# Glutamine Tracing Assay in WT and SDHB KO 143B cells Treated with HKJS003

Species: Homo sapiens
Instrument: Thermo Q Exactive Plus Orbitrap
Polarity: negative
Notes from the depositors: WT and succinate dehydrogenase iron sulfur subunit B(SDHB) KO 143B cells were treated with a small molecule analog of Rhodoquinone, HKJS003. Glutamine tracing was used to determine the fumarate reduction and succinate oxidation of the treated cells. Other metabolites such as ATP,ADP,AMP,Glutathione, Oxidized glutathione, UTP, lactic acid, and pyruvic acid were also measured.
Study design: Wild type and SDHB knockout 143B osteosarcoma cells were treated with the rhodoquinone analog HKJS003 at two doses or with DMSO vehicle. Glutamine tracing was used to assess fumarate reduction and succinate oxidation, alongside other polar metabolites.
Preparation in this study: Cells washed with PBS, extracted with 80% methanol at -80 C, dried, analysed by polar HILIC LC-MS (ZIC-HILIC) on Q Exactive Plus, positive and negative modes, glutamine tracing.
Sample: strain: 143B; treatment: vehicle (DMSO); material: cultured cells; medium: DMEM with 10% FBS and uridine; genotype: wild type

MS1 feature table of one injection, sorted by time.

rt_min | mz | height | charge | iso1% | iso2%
4.63 | 228.100 | 1.1e5 | - | - | -
4.63 | 152.082 | 1.1e5 | - | - | -
4.63 | 263.105 | 1.1e5 | - | - | -
4.63 | 280.132 | 1.0e5 | - | - | -
4.63 | 279.100 | 1.0e5 | - | - | -
4.63 | 285.111 | 9.9e4 | - | - | -
4.63 | 127.039 | 9.7e4 | - | - | -
4.63 | 269.080 | 9.5e4 | - | - | -
4.63 | 256.095 | 9.4e4 | - | - | -
4.63 | 291.112 | 8.9e4 | - | - | -
4.63 | 265.085 | 8.2e4 | - | - | -
4.63 | 271.132 | 8.1e4 | - | - | -
4.63 | 272.127 | 8.0e4 | - | - | -
4.63 | 270.100 | 7.9e4 | - | - | -
4.63 | 297.111 | 7.8e4 | - | - | -
4.63 | 251.069 | 7.5e4 | - | - | -
4.63 | 272.116 | 7.5e4 | - | - | -
4.63 | 224.069 | 7.2e4 | - | - | -
4.63 | 309.122 | 7.1e4 | - | - | -
4.63 | 293.127 | 6.9e4 | - | - | -
4.63 | 305.127 | 6.9e4 | - | - | -
4.63 | 321.122 | 6.8e4 | - | - | -
4.66 | 174.078 | 4.4e5 | - | - | -
4.66 | 117.045 | 2.9e5 | - | - | -
4.66 | 215.068 | 1.7e5 | - | - | -
4.66 | 220.084 | 1.7e5 | - | - | -
4.66 | 180.041 | 1.5e5 | - | - | -
4.66 | 262.067 | 1.4e5 | - | - | -
4.66 | 217.084 | 1.4e5 | - | - | -
4.66 | 196.072 | 1.4e5 | - | - | -
4.66 | 201.041 | 9.1e4 | - | - | -
4.68 | 191.093 | 5.1e5 | - | - | -
4.68 | 191.057 | 5.0e5 | - | - | -
4.68 | 160.062 | 4.8e5 | - | - | -
4.68 | 135.067 | 4.8e5 | - | - | -
4.68 | 164.082 | 4.7e5 | - | - | -
4.68 | 139.050 | 4.7e5 | - | - | -
4.68 | 100.998 | 4.6e5 | - | - | -
4.68 | 158.035 | 4.4e5 | - | - | -
4.68 | 143.035 | 4.4e5 | - | - | -
